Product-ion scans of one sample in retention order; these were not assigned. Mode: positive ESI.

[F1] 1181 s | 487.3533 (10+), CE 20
    487.354 999
    46.064 465
    424.391 461
    425.395 360
    158.133 286
    442.399 275
    47.070 116
    113.076 112
    444.404 92
    71.089 82
    442.190 71
    443.406 65
    489.327 63
    489.358 61
    404.078 55
    490.339 55
    490.140 53
    442.425 50
    75.024 42
    429.751 40
    102.072 38
    489.520 29

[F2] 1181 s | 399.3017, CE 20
    399.302 999
    46.065 879
    298.274 124
    137.130 92
    340.353 92
    122.066 87
    67.053 83
    297.277 76
    43.058 72
    299.157 70
    363.189 50
    83.082 48
    116.105 37

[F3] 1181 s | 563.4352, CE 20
    563.436 999
    561.477 285
    546.484 260
    561.385 204
    59.059 184
    195.095 138
    442.216 133
    50.066 92
    167.892 56
    96.904 46
    101.006 46
    103.937 46
    118.072 46
    131.928 46
    175.202 46
    177.071 46
    191.040 46
    192.032 46
    237.738 46
    249.115 46
    272.020 46
    328.046 46

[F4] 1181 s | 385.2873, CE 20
    385.287 999
    41.037 422
    324.319 345
    190.092 184
    338.340 178
    282.226 155
    118.869 54
    194.939 54
    253.275 54
    284.753 54
    312.115 54
    342.007 54

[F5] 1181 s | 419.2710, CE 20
    419.271 999
    52.999 23
    120.087 22
    93.068 17
    46.065 16
    316.227 14
    61.985 14
    333.168 12
    214.955 7

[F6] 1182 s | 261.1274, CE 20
    261.129 999
    187.109 370
    52.997 121
    48.962 72
    198.002 72
    222.941 72

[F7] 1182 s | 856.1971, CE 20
    856.197 999
    803.112 148
    854.645 141
    184.072 139
    744.905 134
    362.018 121
    464.380 107
    807.967 100
    721.561 97
    854.551 90
    853.342 70
    853.646 60
    854.166 56
    728.525 51
    627.445 44
    657.346 30
    725.545 25
    71.909 21
    108.852 21
    109.098 21
    145.902 21
    218.983 21

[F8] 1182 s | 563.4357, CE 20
    563.438 999
    162.139 176
    285.260 168
    195.099 133
    561.391 106
    489.423 90
    497.054 78
    102.885 35
    130.089 35
    222.772 35
    236.881 35
    262.304 35
    278.193 35
    298.951 35
    355.108 35
    356.697 35
    415.305 35
    445.398 35
    461.280 35
    463.037 35
    492.796 35
    526.117 35

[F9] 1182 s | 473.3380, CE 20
    473.339 999
    415.153 207
    142.935 153
    414.133 149
    248.134 115
    270.017 111
    409.368 107
    177.109 92
    294.939 77
    70.947 34
    93.032 34
    124.009 34
    128.962 34
    142.040 34
    209.833 34
    225.034 34
    294.794 34
    347.262 34
    348.669 34
    355.022 34
    461.354 34
    470.061 34

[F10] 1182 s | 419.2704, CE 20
    419.270 999
    62.980 27
    60.044 23
    207.108 21
    171.061 18
    394.193 16
    151.864 13
    378.027 9
    321.203 8
    155.066 8

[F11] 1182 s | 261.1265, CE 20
    261.126 999
    164.162 112
    42.989 31
    79.889 31
    154.922 31
    157.938 31
    178.211 31
    214.259 31

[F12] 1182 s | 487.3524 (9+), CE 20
    424.391 999
    442.401 992
    487.353 808
    46.064 508
    425.396 438
    152.143 199
    425.313 138
    47.067 133
    48.074 131
    176.146 131
    196.201 108
    43.054 106
    408.361 103
    443.401 93
    59.059 88
    177.143 88
    443.445 86
    375.247 83
    67.053 81
    489.236 78
    240.126 75
    75.024 73

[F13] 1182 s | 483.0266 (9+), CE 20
    483.023 999
    403.070 785
    46.075 595
    168.985 452
    419.069 452
    481.339 416
    352.996 404
    485.025 393
    485.317 393
    283.169 357
    481.357 357
    404.078 345
    169.993 321
    186.995 309
    485.362 202
    485.337 190
    447.278 178
    435.824 119
    65.295 107
    130.994 107
    232.407 107
    250.880 107

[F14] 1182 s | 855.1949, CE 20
    855.194 999
    343.190 102
    342.019 87
    353.219 87
    355.059 79
    572.063 76
    373.086 74
    309.040 69
    589.469 46
    852.613 43
    375.213 28
    62.911 23
    71.881 23
    118.010 23
    223.157 23
    271.973 23
    312.026 23
    360.245 23
    440.951 23
    535.437 23
    539.372 23
    556.287 23

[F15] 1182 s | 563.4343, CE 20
    563.437 999
    369.347 192
    133.098 173
    257.223 165
    430.104 165
    196.099 158
    237.109 158
    46.068 115
    60.044 111
    561.394 92
    497.037 73
    91.045 35
    102.007 35
    107.062 35
    153.996 35
    267.147 35
    396.306 35
    454.791 35
    530.647 35
    551.707 35

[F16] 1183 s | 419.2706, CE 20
    419.270 999
    67.055 45
    166.061 32
    293.129 20
    384.706 19
    400.125 17
    68.068 12
    134.875 8
    68.042 6
    318.888 6
    64.033 6
    85.061 6
    89.891 6
    128.905 6
    135.029 6
    146.876 6
    202.897 6
    240.957 6
    259.026 6
    263.277 6
    313.360 6

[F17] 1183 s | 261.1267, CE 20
    261.128 999
    88.044 32
    114.900 32
    195.010 32
    210.093 32
    221.937 32
    223.899 32
    243.756 32

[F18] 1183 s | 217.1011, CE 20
    217.103 999
    51.117 264
    61.422 264
    69.087 264
    109.203 264
    123.307 264
    157.752 264
    192.446 264

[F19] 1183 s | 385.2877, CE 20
    385.286 999
    43.053 183
    321.314 145
    329.203 117
    112.892 42
    301.986 42
    319.079 42
    349.139 42

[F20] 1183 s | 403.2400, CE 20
    403.240 999
    360.320 103
    256.806 87
    277.105 85
    176.138 50
    283.257 29
    72.972 13
    111.008 13
    138.078 13
    166.813 13
    216.959 13
    258.161 13
    296.732 13
    396.687 13

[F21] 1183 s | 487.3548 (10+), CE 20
    487.354 999
    46.064 934
    442.403 547
    424.391 378
    425.398 116
    158.135 101
    43.053 82
    81.077 72
    443.399 66
    444.399 64
    489.344 61
    74.042 59
    392.358 58
    111.117 55
    399.212 47
    266.277 46
    489.328 44
    490.345 43
    354.007 41
    432.137 41
    490.383 41

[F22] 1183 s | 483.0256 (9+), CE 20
    483.030 999
    62.981 248
    403.077 221
    284.178 200
    405.077 200
    481.355 187
    283.167 182
    171.001 174
    245.152 161
    59.808 156
    195.038 152
    317.293 152
    485.021 130
    485.350 126
    311.129 122
    183.003 117
    467.355 113
    503.026 113
    125.934 100
    169.995 100
    486.373 100
    485.382 96

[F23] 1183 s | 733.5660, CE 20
    733.563 999
    365.224 627
    366.229 353
    553.858 131
    333.199 110
    184.073 83
    97.106 70
    367.229 68
    221.074 63
    369.349 61
    731.160 61
    476.333 52
    702.413 52
    731.531 50
    364.249 44
    407.247 44
    636.469 42
    479.351 40
    665.495 37

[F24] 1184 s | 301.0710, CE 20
    85.100 999
    45.033 795
    72.078 530
    48.366 183
    55.799 183
    57.229 183
    58.605 183
    72.955 183
    79.664 183
    90.967 183
    91.679 183
    105.336 183
    151.173 183
    179.510 183
    205.259 183
    219.281 183
    226.621 183
    229.832 183
    272.767 183

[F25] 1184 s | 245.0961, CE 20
    57.068 999
    43.054 585
    245.098 317
    43.022 110
    150.078 110
    166.967 110
    174.226 110

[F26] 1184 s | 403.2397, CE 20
    403.239 999
    177.163 77
    196.109 55
    362.922 45
    44.017 15
    52.065 15
    108.142 15
    174.936 15
    201.110 15
    251.278 15
    335.996 15
    339.825 15
    380.392 15
    394.206 15

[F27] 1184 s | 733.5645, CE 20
    733.563 999
    365.225 485
    184.069 112
    365.255 92
    731.580 88
    366.230 84
    287.265 78
    563.430 78
    549.339 62
    564.442 60
    186.072 58
    349.229 58
    565.447 58
    294.200 55
    364.218 50
    731.518 50
    136.045 45
    211.085 44
    333.204 39
    455.332 21
    44.922 19

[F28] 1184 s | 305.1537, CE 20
    305.151 999
    58.065 288
    130.989 265
    213.239 225
    212.235 121
    43.029 40
    96.864 40
    216.145 40
    268.877 40
    290.784 40
    296.954 40
    297.849 40
    302.352 40

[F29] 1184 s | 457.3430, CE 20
    457.344 999
    55.052 274
    93.068 262
    46.065 230
    147.080 139
    211.073 36
    225.785 36
    226.186 36
    254.056 36
    263.732 36
    315.191 36
    319.826 36
    372.446 36
    373.739 36
    388.454 36
    403.112 36
    411.084 36
    436.362 36
    441.479 36
    445.786 36

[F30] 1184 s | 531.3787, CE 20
    531.379 999
    464.385 110
    47.068 99
    142.938 85
    71.085 76
    195.134 62
    411.298 39
    112.060 21
    140.163 21
    150.988 21
    163.205 21
    176.787 21
    187.016 21
    188.080 21
    280.778 21
    303.819 21
    304.784 21
    339.271 21
    345.045 21
    346.986 21
    357.770 21
    372.082 21

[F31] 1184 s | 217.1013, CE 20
    217.101 999
    91.052 939
    102.885 272
    209.241 272

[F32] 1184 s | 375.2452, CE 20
    375.245 999
    249.107 27
    245.110 23
    132.078 20
    70.065 15
    171.074 15
    372.355 15
    328.087 14
    136.071 13
    372.389 7

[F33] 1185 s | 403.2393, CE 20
    403.240 999
    283.260 129
    284.265 129
    344.130 110
    85.942 25
    122.888 25
    124.111 25
    282.218 25
    343.237 25
    371.906 25

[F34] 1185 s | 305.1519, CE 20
    58.064 999
    305.153 991
    91.053 307
    169.056 292
    212.235 292
    166.092 277
    213.244 254
    60.044 184
    124.395 100
    41.080 85
    74.797 77
    73.935 69
    113.501 69
    130.085 69
    150.652 69
    171.692 69
    175.069 69
    175.535 69
    200.970 69
    247.688 69
    294.484 69

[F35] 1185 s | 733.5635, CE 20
    733.562 999
    365.224 440
    366.226 290
    195.097 220
    731.573 177
    362.204 130
    369.346 121
    315.263 101
    184.070 99
    452.318 88
    654.458 84
    363.204 82
    475.292 80
    414.780 74
    673.655 72
    333.199 70
    696.514 70
    60.044 68
    287.116 68
    229.189 62
    475.333 60
    494.359 55

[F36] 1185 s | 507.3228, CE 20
    507.321 999
    150.918 312
    399.277 167
    447.338 145
    127.033 136
    382.087 132
    298.339 128
    142.059 119
    482.520 75
    77.926 40
    85.991 40
    121.097 40
    123.964 40
    188.161 40
    217.274 40
    290.061 40
    336.129 40
    338.045 40
    341.011 40
    349.192 40

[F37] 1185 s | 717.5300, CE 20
    717.533 999
    349.189 545
    347.178 436
    350.200 363
    349.228 295
    243.207 263
    715.509 236
    715.550 227
    464.373 218
    235.127 213
    358.139 213
    347.212 204
    369.348 204
    191.177 195
    221.074 195
    353.227 195
    135.116 191
    351.208 177
    333.211 173
    464.248 168
    489.351 159
    350.234 136

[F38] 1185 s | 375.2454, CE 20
    375.246 999
    40.975 17
    61.985 16
    305.970 15
    163.793 7

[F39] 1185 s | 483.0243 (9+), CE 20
    483.025 999
    164.918 492
    135.040 364
    45.033 335
    62.981 197
    226.212 197
    404.072 197
    485.455 197
    344.996 192
    263.980 182
    463.210 177
    484.793 177
    485.019 167
    250.962 143
    401.054 143
    481.281 133
    403.070 123
    481.355 103
    481.401 103
    40.168 44
    71.874 44
    94.571 44

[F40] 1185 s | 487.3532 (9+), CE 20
    424.391 999
    487.352 926
    46.064 749
    442.402 234
    443.396 131
    425.390 111
    158.131 109
    111.095 105
    41.037 99
    233.114 99
    424.366 81
    119.047 73
    132.953 71
    124.111 69
    409.371 69
    180.170 67
    489.344 65
    347.215 63
    444.413 61
    266.278 59
    158.145 52
    425.492 52

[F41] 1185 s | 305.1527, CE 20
    305.153 999
    58.064 695
    212.234 354
    62.980 249
    65.037 212
    129.985 212
    91.053 184
    95.032 41
    255.180 41
    295.704 41

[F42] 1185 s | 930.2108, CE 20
    930.211 999
    342.009 243
    927.699 237
    928.366 230
    911.738 224
    431.262 210
    357.144 197
    744.493 118
    928.095 79
    367.449 66
    50.024 59
    232.944 59
    240.733 59
    271.289 59
    335.276 59
    386.091 59
    449.014 59
    453.528 59
    560.000 59
    630.610 59
    637.631 59
    667.562 59

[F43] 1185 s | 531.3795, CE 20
    531.381 999
    60.044 207
    45.036 117
    431.070 109
    131.066 106
    357.141 87
    464.389 60
    99.932 24
    102.952 24
    157.058 24
    158.179 24
    202.110 24
    241.235 24
    292.873 24
    302.836 24
    305.921 24
    313.739 24
    396.431 24
    427.744 24
    477.405 24
    491.903 24

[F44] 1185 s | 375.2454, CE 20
    375.245 999
    43.018 17
    197.188 16
    207.802 9
    250.122 7

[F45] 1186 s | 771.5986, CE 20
    771.602 999
    703.548 552
    184.069 457
    516.365 338
    769.519 288
    704.552 283
    769.599 273
    552.505 259
    334.202 253
    490.356 239
    337.251 214
    769.844 209
    753.450 184
    333.205 164
    701.555 164
    725.537 164
    489.056 144
    578.520 124
    317.131 119
    489.354 109
    600.496 109
    405.213 94

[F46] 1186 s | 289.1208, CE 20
    289.124 999
    191.129 190
    227.251 51
    59.923 46
    77.004 46
    117.884 46
    215.813 46
    229.193 46

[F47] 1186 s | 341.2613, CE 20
    341.264 999
    213.204 300
    100.075 269
    301.066 246
    110.867 69
    138.056 69
    189.215 69
    238.742 69
    270.839 69
    280.268 69
    313.822 69

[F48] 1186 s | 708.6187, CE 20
    46.065 999
    369.347 386
    708.617 178
    706.569 128
    295.222 122
    247.240 105
    607.375 103
    648.565 92
    149.093 84
    205.192 78
    337.190 78
    663.439 76
    665.453 73
    548.341 69
    578.448 65
    495.273 63
    247.105 61
    296.226 59
    448.122 55
    551.323 52

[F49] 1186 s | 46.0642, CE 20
    41.842 999

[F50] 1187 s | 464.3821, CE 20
    464.383 999
    46.066 7
    251.884 6

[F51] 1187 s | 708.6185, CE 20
    46.064 999
    369.349 165
    663.441 165
    706.560 155
    708.621 134
    295.221 108
    551.324 106
    439.196 102
    642.514 100
    230.196 92
    259.238 92
    349.150 83
    664.459 83
    201.164 77
    257.223 75
    147.116 71
    519.214 71
    287.270 67
    608.374 67
    706.602 61
    342.205 57
    607.387 57

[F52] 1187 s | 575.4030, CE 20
    575.404 999
    464.377 148
    284.299 103
    426.072 103
    136.046 84
    73.027 76
    443.396 67
    147.114 65
    427.399 53
    455.324 48
    465.380 36
    58.031 19
    73.911 19
    79.017 19
    117.070 19
    125.058 19
    154.172 19
    179.085 19
    183.945 19
    226.222 19
    252.855 19
    289.724 19

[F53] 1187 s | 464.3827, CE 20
    464.382 999
    46.063 14
    425.082 12
    129.985 9
    460.871 9
    156.073 7

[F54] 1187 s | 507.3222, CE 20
    507.321 999
    57.068 191
    230.244 158
    171.062 144
    421.216 101
    461.276 84
    78.914 30
    126.944 30
    166.838 30
    233.069 30
    236.914 30
    254.237 30
    265.178 30
    327.187 30
    347.379 30
    353.292 30
    369.691 30
    409.225 30

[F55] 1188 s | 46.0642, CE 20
    42.600 999

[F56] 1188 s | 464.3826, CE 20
    464.383 999
    46.063 11
    302.125 9
    378.188 9
    294.246 9
    156.075 9
    377.187 9
    344.028 8
    239.146 7
    167.082 6
    461.273 6

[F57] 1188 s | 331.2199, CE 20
    331.219 999
    240.267 397
    58.065 298
    229.139 279
    287.143 223
    95.087 56
    226.901 56
    262.218 56

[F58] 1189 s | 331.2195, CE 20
    331.219 999
    57.070 837
    117.107 542
    287.121 304
    240.260 219
    103.931 86
    122.019 86
    179.085 86
    189.916 86
    229.760 86
    266.167 86
    278.843 86
    320.794 86

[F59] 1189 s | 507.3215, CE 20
    507.321 999
    100.072 166
    199.089 145
    171.059 142
    171.136 136
    338.305 130
    421.215 125
    226.217 104
    373.229 89
    399.239 86
    505.329 47
    115.008 27
    115.112 27
    302.330 27
    337.860 27
    340.761 27
    364.751 27
    399.987 27
    466.479 27
    469.519 27
    479.241 27
    484.243 27

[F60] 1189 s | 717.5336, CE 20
    351.208 999
    717.532 845
    349.231 827
    349.191 803
    353.226 482
    257.220 410
    91.054 399
    41.037 339
    715.519 297
    325.274 280
    147.114 268
    715.549 256
    318.206 244
    350.245 232
    347.177 220
    591.488 214
    350.238 208
    40.960 202
    206.199 202
    644.902 190
    237.104 178
    289.135 172

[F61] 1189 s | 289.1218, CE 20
    289.122 999
    193.997 257
    204.135 222
    76.037 53
    166.120 53
    213.097 53
    243.840 53
    275.275 53

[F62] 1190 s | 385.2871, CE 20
    385.285 999
    191.064 335
    43.052 264
    53.056 58
    62.086 58
    88.072 58
    98.854 58
    106.993 58
    155.863 58
    205.989 58
    242.218 58
    284.748 58
    300.148 58
    301.216 58
    357.743 58

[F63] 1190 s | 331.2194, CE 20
    55.016 999
    246.007 679
    87.058 180
    127.975 180
    187.998 180
    188.080 180
    195.062 180
    225.959 180
    244.171 180

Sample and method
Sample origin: Homo sapiens
Instrument: Bruker TIMS tof MS
Preparation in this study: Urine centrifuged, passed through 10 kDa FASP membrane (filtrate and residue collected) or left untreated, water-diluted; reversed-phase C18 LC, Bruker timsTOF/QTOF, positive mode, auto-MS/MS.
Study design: Evaluates filter aided sample preparation (FASP) as a way to isolate both protein and metabolite fractions from one urine sample. Metabolite profiles of FASP filtrate and FASP residue (concentrate) are compared with untreated raw urine by LC-MS.
Extract: FASP filtrate
Material: urine
Sample: sample source: Urine; factor: Metabolite peak Area
Dataset: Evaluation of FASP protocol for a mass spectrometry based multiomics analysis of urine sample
